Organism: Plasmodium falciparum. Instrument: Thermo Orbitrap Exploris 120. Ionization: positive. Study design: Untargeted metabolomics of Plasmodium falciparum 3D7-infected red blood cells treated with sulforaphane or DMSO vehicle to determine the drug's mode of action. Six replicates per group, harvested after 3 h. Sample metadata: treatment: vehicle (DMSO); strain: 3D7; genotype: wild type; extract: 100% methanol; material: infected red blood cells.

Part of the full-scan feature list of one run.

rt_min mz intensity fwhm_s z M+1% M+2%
18.07 656.080 7.6e5 12 - - -
18.07 790.995 7.1e5 11 - - -
18.07 610.288 6.3e5 11 - - -
18.07 696.255 4.9e5 9 - - -
18.07 391.296 3.8e5 17 - - -
18.09 624.306 2.1e6 10 - - -
18.09 623.296 2.1e6 8 - - -
18.09 710.555 1.8e6 28 - - -
18.09 656.415 1.7e6 14 - - -
18.09 671.825 1.7e6 7 - - -
18.09 652.140 1.7e6 3 - - -
18.09 620.485 1.6e6 12 - - -
18.09 618.692 1.4e6 6 - - -
18.09 624.395 1.4e6 18 - - -
18.09 661.307 1.2e6 5 - - -
18.09 644.226 1.2e6 12 - - -
18.09 656.506 1.2e6 8 - - -
18.09 645.609 1.1e6 16 - - -
18.09 680.651 1.1e6 17 - - -
18.09 680.013 9.7e5 25 - - -
18.09 739.576 9.5e5 6 - - -
18.09 238.144 7.3e5 28 - - -
18.09 661.504 6.5e5 5 - - -
18.09 636.129 6.5e5 7 - - -
18.10 689.434 2.6e6 8 - - -
18.10 645.209 2.4e6 4 - - -
18.10 649.610 2.2e6 13 - - -
18.10 649.910 1.8e6 21 - - -
18.10 667.522 1.8e6 10 - - -
18.10 453.304 1.7e6 13 - - -
18.10 658.818 1.7e6 12 - - -
18.10 695.216 1.3e6 12 - - -
18.10 628.672 1.2e6 6 - - -
18.10 203.081 1.1e6 21 - - -
18.10 616.390 9.5e5 13 - - -
18.10 676.609 6.8e5 16 - - -
18.10 249.206 6.7e5 25 - - -
18.10 769.233 6.4e5 10 - - -
18.12 671.524 1.5e6 10 2 87 -
18.12 660.326 1.5e6 9 - - -
18.12 649.510 1.4e6 14 - - -
18.12 628.307 1.3e6 16 - - -
18.12 627.496 1.2e6 6 - - -
18.12 654.616 1.1e6 12 - - -
18.12 663.220 9.6e5 14 - - -
18.12 623.597 9.0e5 7 - - -
18.12 667.823 7.1e5 12 - - -
18.12 463.352 4.3e5 12 - - -
18.13 671.624 2.6e6 6 2 51 -
18.13 905.680 2.3e6 23 1 88 -
18.13 453.388 2.0e6 9 - - -
18.13 679.561 1.9e6 14 - - -
18.13 649.810 1.7e6 21 - - -
18.13 684.933 1.7e6 19 - - -
18.13 680.484 1.6e6 13 - - -
18.13 661.197 1.5e6 14 - - -
18.13 667.722 1.4e6 12 - - -
18.13 695.438 1.3e6 13 3 81 -
18.13 685.543 1.2e6 16 3 82 -
18.13 371.265 1.2e6 32 - - -
18.13 690.659 1.2e6 13 - - -
18.13 631.899 1.1e6 7 2 125 -
18.13 720.009 9.7e5 9 - - -
18.13 636.903 8.9e5 7 - - -
18.13 453.428 7.3e5 16 - - -
18.13 753.918 6.8e5 8 - - -
18.13 401.248 5.5e5 31 - - -
18.13 292.227 5.1e5 10 - - -
18.15 75.725 2.8e6 21 - - -
18.15 484.386 2.1e6 27 - - -
18.15 680.728 1.6e6 12 - - -
18.15 698.240 1.6e6 15 - - -
18.15 658.616 1.5e6 19 - - -
18.15 618.894 1.4e6 12 - - -
18.15 652.596 1.2e6 7 - - -
18.15 651.301 1.2e6 14 - - -
18.15 653.913 1.2e6 17 - - -
18.15 702.743 1.2e6 10 - - -
18.15 627.797 9.8e5 10 - - -
18.15 702.945 9.1e5 5 - - -
18.15 566.428 8.4e5 27 - - -
18.15 688.521 6.8e5 8 - - -
18.15 793.386 6.5e5 15 - - -
18.15 436.335 5.3e5 13 - - -
18.15 498.321 5.1e5 4 - - -
18.16 623.195 2.9e6 3 - - -
18.16 676.227 2.0e6 15 - - -
18.16 658.718 1.8e6 8 - - -
18.16 656.233 1.8e6 10 - - -
18.16 632.490 1.7e6 13 - - -
18.16 632.583 1.7e6 9 - - -
18.16 627.598 1.6e6 10 2 40 -
18.16 641.107 1.5e6 4 - - -
18.16 697.522 1.5e6 24 1 48 -
18.16 640.589 1.4e6 6 - - -
18.16 616.482 1.3e6 11 - - -
18.16 469.339 1.2e6 25 - - -
18.16 754.140 1.2e6 13 - - -
18.16 410.327 1.2e6 10 - - -
18.16 724.902 1.2e6 9 - - -
18.16 671.315 1.2e6 5 - - -
18.16 734.685 1.2e6 7 - - -
18.16 680.466 1.1e6 18 - - -
18.16 700.107 1.0e6 8 - - -
18.16 702.543 1.0e6 8 - - -
18.16 695.507 9.4e5 16 - - -
18.16 113.337 8.9e5 15 - - -
18.16 846.403 7.0e5 9 - - -
18.16 690.880 6.9e5 11 - - -
18.16 605.585 5.0e5 7 - - -
18.18 663.019 2.5e6 5 - - -
18.18 667.221 2.5e6 9 - - -
18.18 636.805 2.5e6 7 - - -
18.18 676.428 2.5e6 9 - - -
18.18 640.496 2.2e6 8 - - -
18.18 671.624 2.0e6 7 2 66 -
18.18 663.120 1.9e6 7 - - -
18.18 640.806 1.9e6 16 - - -
18.18 680.629 1.9e6 11 - - -
18.18 462.851 1.8e6 25 - - -
18.18 623.395 1.7e6 6 - - -
18.18 676.127 1.7e6 5 2 55 -
18.18 680.874 1.7e6 8 - - -
18.18 627.699 1.6e6 8 - - -
18.18 693.635 1.6e6 5 - - -
18.18 671.924 1.5e6 11 2 100 -
18.18 624.487 1.5e6 6 - - -
18.18 690.546 1.3e6 9 - - -
18.18 759.142 1.3e6 7 - - -
18.18 620.394 1.3e6 10 - - -
18.18 202.217 1.2e6 27 - - -
18.18 77.394 1.2e6 22 - - -
18.18 632.101 1.2e6 21 - - -
18.18 618.793 1.1e6 21 - - -
18.18 646.409 1.1e6 17 - - -
18.18 664.602 9.7e5 10 - - -
18.18 435.335 9.2e5 6 - - -
18.18 744.357 8.7e5 7 - - -
18.18 626.843 8.0e5 16 - - -
18.18 676.525 8.0e5 14 - - -
18.18 670.868 7.7e5 6 - - -
18.18 768.595 7.7e5 14 - - -
18.18 597.433 7.5e5 9 - - -
18.18 656.528 7.1e5 5 - - -
18.18 169.879 5.5e5 22 - - -
18.19 662.919 2.2e6 12 - - -
18.19 649.711 1.9e6 4 - - -
18.19 641.207 1.9e6 5 - - -
18.19 662.818 1.9e6 14 - - -
18.19 628.489 1.6e6 5 - - -
18.19 749.247 1.5e6 7 - - -
18.19 710.115 1.5e6 5 - - -
18.19 685.131 1.4e6 7 - - -
18.19 690.769 1.3e6 6 - - -
18.19 684.832 1.3e6 12 - - -
18.19 619.479 1.2e6 29 - - -
18.19 664.329 1.0e6 14 - - -
18.19 441.344 9.9e5 26 - - -
18.19 667.121 9.8e5 14 - - -
18.19 704.999 8.9e5 6 - - -
18.19 714.200 8.1e5 6 - - -
18.19 75.501 7.5e5 19 - - -
18.19 435.322 5.5e5 9 - - -
18.21 636.603 2.7e6 6 - - -
18.21 654.214 2.1e6 10 - - -
18.21 645.109 2.1e6 4 - - -
18.21 705.111 2.0e6 7 - - -
18.21 654.515 2.0e6 6 - - -
18.21 648.410 1.9e6 5 - - -
18.21 644.407 1.7e6 8 - - -
18.21 724.679 1.6e6 5 - - -
18.21 715.117 1.6e6 8 - - -
18.21 632.302 1.5e6 12 - - -
18.21 675.983 1.3e6 18 - - -
18.21 685.234 1.2e6 16 - - -
18.21 693.938 1.0e6 13 - - -
18.21 720.452 9.9e5 6 - - -
18.21 695.662 8.6e5 11 - - -
18.21 774.485 8.4e5 9 - - -
18.21 113.337 7.5e5 9 - - -
18.21 470.342 6.2e5 16 - - -
18.22 645.209 2.7e6 5 - - -
18.22 671.724 2.6e6 6 - - -
18.22 693.737 2.2e6 8 - - -
18.22 685.032 2.2e6 5 - - -
18.22 690.435 2.1e6 5 - - -
18.22 645.508 1.9e6 15 - - -
18.22 652.322 1.9e6 16 - - -
18.22 227.677 1.8e6 27 - - -
18.22 645.408 1.7e6 20 - - -
18.22 680.430 1.6e6 20 - - -
18.22 644.500 1.5e6 11 - - -
18.22 744.469 1.5e6 17 - - -
18.22 641.628 1.2e6 12 - - -
18.22 656.305 8.1e5 4 - - -
18.22 663.420 8.1e5 14 - - -
18.22 720.153 6.8e5 10 - - -
18.22 485.389 6.1e5 23 - - -
18.24 667.422 2.7e6 5 - - -
18.24 654.114 2.6e6 6 - - -
18.24 648.319 2.2e6 4 - - -
18.24 685.432 1.3e6 6 3 106 -
18.24 715.005 1.2e6 7 - - -
18.24 658.918 1.1e6 5 - - -
18.24 689.736 1.1e6 13 - - -
18.24 670.980 1.1e6 8 - - -
18.24 689.536 9.9e5 8 - - -
18.24 636.130 9.1e5 6 - - -
18.24 646.631 8.1e5 6 - - -
18.24 661.495 6.6e5 9 - - -
18.24 491.299 4.6e5 8 - - -
18.24 648.136 3.8e5 10 - - -
18.26 658.415 2.9e6 17 - - -
18.26 652.413 2.4e6 4 - - -
18.26 667.323 2.3e6 19 - - -
18.26 676.329 1.9e6 11 - - -
18.26 676.027 1.7e6 6 - - -
18.26 668.514 1.6e6 17 - - -
18.26 228.173 1.5e6 37 - - -
18.26 227.183 1.4e6 37 - - -
18.26 218.154 1.2e6 15 - - -
18.26 652.503 1.2e6 4 - - -
18.26 542.428 1.1e6 13 - - -
18.26 651.523 1.1e6 9 - - -
18.26 632.218 9.7e5 5 - - -
18.26 684.731 9.0e5 7 - - -
18.26 702.844 8.5e5 9 - - -
18.26 640.706 7.9e5 5 - - -
18.26 739.241 7.9e5 7 - - -
18.26 457.355 7.5e5 5 - - -
18.26 566.930 6.7e5 11 - - -
18.26 679.450 6.4e5 7 - - -
18.27 658.315 1.2e6 15 - - -
18.27 668.241 1.0e6 5 - - -
18.27 757.975 6.9e5 8 - - -
18.27 227.185 6.6e5 32 - - -
18.27 340.272 5.1e5 12 - - -
18.27 343.296 5.0e5 8 - - -
18.27 208.170 4.1e5 6 - - -
18.29 435.331 1.4e6 15 - - -
18.29 689.334 1.2e6 6 - - -
18.29 654.013 1.1e6 5 - - -
18.29 680.930 1.1e6 5 - - -
18.29 710.002 8.6e5 6 - - -
18.29 652.231 8.5e5 5 - - -
18.29 648.685 8.1e5 5 - - -
18.29 453.406 6.5e5 6 - - -
18.29 739.352 6.4e5 4 - - -
18.29 641.306 6.4e5 5 - - -
18.29 774.610 5.5e5 9 - - -
18.30 679.572 7.8e5 7 - - -
18.30 453.417 7.1e5 8 - - -
18.30 768.596 7.0e5 8 1 48 -
18.30 453.276 6.7e5 5 - - -
18.30 620.485 5.6e5 5 - - -
18.30 369.238 2.9e5 8 - - -
18.32 81.045 1.7e6 17 - - -
18.32 644.226 7.6e5 8 - - -
18.33 680.476 8.9e5 6 - - -
18.33 370.716 4.4e5 10 - - -
18.33 617.180 3.1e5 17 - - -
18.33 412.305 3.1e5 7 - - -
18.35 227.169 9.4e5 7 - - -
18.35 711.558 9.2e5 7 - - -
18.35 660.599 4.9e5 6 - - -
18.35 243.170 4.4e5 17 - - -
18.36 717.467 9.9e5 20 1 37 -
18.36 340.273 6.4e5 8 - - -
18.36 145.985 5.6e5 28 - - -
18.36 675.871 5.4e5 5 - - -
18.36 77.944 4.5e5 9 - - -
18.36 113.071 4.5e5 18 - - -
18.38 502.711 4.5e5 12 - - -
18.38 371.715 3.2e5 6 - - -
18.38 740.426 2.8e5 6 - - -
18.39 667.623 3.0e5 7 - - -
18.39 464.334 2.5e5 5 - - -
18.39 351.251 2.3e5 15 - - -
18.41 415.777 1.2e6 13 - - -
18.41 192.888 6.3e5 18 - - -
18.41 340.246 5.4e5 14 - - -
18.41 652.322 4.0e5 8 - - -
18.41 700.441 3.2e5 6 - - -
18.41 746.569 2.6e5 20 - - -
18.41 667.222 2.5e5 6 - - -
18.41 212.897 2.5e5 10 - - -
18.41 317.042 2.3e5 5 - - -
18.41 210.899 2.1e5 12 - - -
18.42 413.779 2.0e6 13 - - -
18.42 411.780 1.0e6 12 - - -
18.42 761.589 7.9e5 67 - - -
18.42 194.886 6.8e5 18 - - -
18.42 328.842 5.2e5 12 - - -
18.42 504.710 3.8e5 9 - - -
18.42 281.821 3.3e5 10 - - -
18.42 417.775 3.0e5 10 - - -
18.42 238.915 2.6e5 15 - - -
18.44 100.112 7.1e5 47 - - -
18.44 132.102 5.6e5 17 - - -
18.47 234.918 1.1e6 19 1 15 -
18.47 227.169 5.6e5 13 - - -
18.47 231.124 3.2e5 12 - - -
18.48 222.112 8.0e5 32 - - -
18.48 689.334 2.2e5 7 - - -
18.51 340.275 2.3e5 9 - - -
18.55 225.196 1.6e6 20 1 13 6
18.55 194.085 3.1e5 25 - - -
18.55 680.430 2.7e5 10 - - -
18.55 136.062 2.4e5 21 - - -
18.55 453.311 2.2e5 8 - - -
18.56 162.149 1.7e6 18 - - -
18.56 679.473 3.4e5 13 - - -
18.56 374.237 3.4e5 28 - - -
18.56 111.055 2.5e5 18 - - -
18.56 758.570 2.4e5 30 - - -
18.59 693.636 2.3e5 5 - - -
18.59 168.069 2.2e5 19 - - -
18.62 760.585 1.7e6 63 - - -
18.68 162.149 2.5e6 9 1 9 -
18.70 90.091 2.1e6 24 - - -
18.70 112.087 1.8e6 30 1 6 -
18.70 813.685 6.7e5 95 - - -
18.70 340.273 2.4e5 15 - - -
18.71 788.617 8.2e5 81 - - -
18.71 89.071 8.1e5 33 - - -
18.74 679.542 2.9e5 21 - - -
18.76 95.060 1.2e6 35 - - -
18.78 72.044 3.1e5 34 - - -
18.78 424.187 2.6e5 83 - - -
18.79 166.089 5.6e5 55 - - -
18.82 88.076 1.1e6 42 - - -
18.82 789.620 4.5e5 86 - - -
18.82 814.688 3.5e5 104 - - -
18.85 90.091 2.4e6 18 - - -
18.90 75.502 3.0e6 11 - - -
18.90 106.086 3.9e5 59 - - -
18.90 122.081 2.7e5 54 - - -
18.91 227.169 4.2e5 18 - - -
18.93 649.911 2.2e5 6 - - -
18.97 151.032 1.0e6 8 1 10 -
19.05 104.107 3.1e5 20 - - -
19.07 202.078 1.4e6 34 - - -
19.07 151.032 1.3e6 6 - - -
19.07 88.076 1.1e6 8 - - -
19.07 100.112 6.9e5 16 - - -
19.07 679.481 3.7e5 8 - - -
19.13 75.502 2.9e6 8 - - -
19.13 90.091 1.8e6 7 - - -
19.13 817.707 2.5e5 84 - - -
19.14 679.473 3.7e5 22 - - -
19.21 88.076 1.1e6 17 - - -
19.25 435.333 2.2e5 5 - - -
19.27 75.502 2.9e6 6 - - -
19.33 227.168 4.0e5 13 - - -
19.34 144.982 3.2e6 11 - - -
19.34 75.502 2.8e6 5 - - -
19.39 340.249 2.6e5 9 - - -
19.42 144.982 3.0e6 8 - - -
19.42 81.045 3.0e6 70 - - -
19.42 75.613 1.1e6 5 - - -
19.42 74.096 7.7e5 74 - - -
19.42 166.089 4.1e5 15 - - -
19.43 227.169 4.5e5 19 - - -
19.45 104.107 2.2e5 4 - - -
19.46 75.502 3.1e6 13 - - -
19.48 202.078 1.5e6 48 - - -
19.48 100.112 6.3e5 17 - - -
19.49 88.076 1.0e6 10 - - -
19.54 90.091 1.6e6 6 - - -
19.56 679.473 4.2e5 7 - - -
19.57 75.613 1.3e6 21 - - -
19.59 679.550 4.9e5 41 - - -
19.62 144.982 2.7e6 9 - - -
19.66 90.091 1.7e6 11 - - -
19.66 88.076 1.2e6 25 - - -
19.66 679.561 2.3e5 40 - - -
19.68 340.273 3.8e5 84 - - -
19.68 453.310 2.6e5 7 1 30 -
19.69 166.089 3.6e5 9 - - -
19.77 90.091 1.5e6 5 - - -
19.77 104.107 3.5e5 4 - - -
19.79 144.982 3.0e6 11 - - -
19.79 227.168 4.2e5 40 - - -
19.79 166.089 3.7e5 69 - - -
19.83 679.542 4.3e5 10 - - -
19.88 74.096 8.0e5 28 - - -
19.89 75.502 3.1e6 5 - - -
19.94 90.091 1.5e6 17 - - -
19.95 144.982 2.4e6 3 - - -
19.95 340.246 4.5e5 82 - - -
19.95 679.473 4.3e5 26 - - -
19.97 75.613 1.2e6 20 - - -
19.97 100.112 7.0e5 27 - - -
20.07 75.502 3.1e6 7 - - -
20.07 227.169 3.4e5 8 - - -
20.13 100.112 6.5e5 13 - - -
20.18 144.982 2.8e6 19 - - -
20.18 227.168 3.8e5 17 - - -
20.18 413.790 2.7e5 10 - - -
20.21 88.076 9.8e5 9 - - -
